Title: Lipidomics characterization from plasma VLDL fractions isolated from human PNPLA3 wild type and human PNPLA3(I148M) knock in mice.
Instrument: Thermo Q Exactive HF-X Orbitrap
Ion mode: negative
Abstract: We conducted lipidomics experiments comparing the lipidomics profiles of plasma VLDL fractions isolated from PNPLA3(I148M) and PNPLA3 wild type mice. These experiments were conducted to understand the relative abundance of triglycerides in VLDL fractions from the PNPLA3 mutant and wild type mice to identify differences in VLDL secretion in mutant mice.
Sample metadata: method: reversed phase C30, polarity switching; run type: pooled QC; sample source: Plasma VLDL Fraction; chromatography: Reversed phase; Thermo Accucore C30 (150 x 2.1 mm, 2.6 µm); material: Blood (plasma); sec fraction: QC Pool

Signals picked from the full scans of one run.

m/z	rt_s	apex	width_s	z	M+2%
1172.9957	1328	1.0e5	7	-	-
798.6079	1329	1.6e5	14	-	-
793.6307	1329	1.4e5	13	-	-
315.1424	1329	1.2e5	7	-	-
721.6943	1329	1.1e5	11	-	-
865.8502	1330	1.7e5	10	-	-
948.9412	1330	1.3e5	12	-	-
739.7116	1330	1.1e5	5	-	-
456.8983	1331	1.4e5	16	-	-
586.5357	1331	1.1e5	12	-	-
472.9118	1331	1.1e5	8	-	-
534.8673	1331	9.5e4	9	-	-
815.8610	1331	9.2e4	5	-	-
639.6241	1332	1.6e5	70	-	-
1171.9932	1332	1.5e5	9	-	-
508.8947	1332	1.4e5	14	-	-
229.0375	1332	1.2e5	10	-	-
255.1099	1332	9.7e4	6	-	-
248.9494	1333	2.7e5	14	-	-
1165.9884	1333	1.7e5	35	-	-
586.8384	1333	1.4e5	4	-	-
749.7263	1333	1.1e5	4	-	-
504.8784	1334	1.1e5	16	-	-
742.6346	1334	1.1e5	9	-	-
201.1132	1334	9.2e4	6	-	-
232.9319	1335	1.6e5	9	-	-
460.8920	1335	1.2e5	11	-	-
642.5981	1335	1.2e5	36	-	-
637.5957	1336	2.4e5	11	-	-
317.2321	1336	8.4e4	5	-	-
486.9524	1337	1.6e5	18	-	-
249.1199	1337	1.4e5	12	-	-
715.6151	1338	1.8e5	73	-	-
229.0507	1338	1.8e5	31	-	-
215.1649	1338	9.8e4	5	-	-
539.7878	1339	3.0e5	7	-	-
384.0837	1339	2.5e5	7	-	-
212.9108	1339	2.1e5	12	-	-
625.6054	1339	1.6e5	25	-	-
262.9896	1339	1.5e5	12	-	-
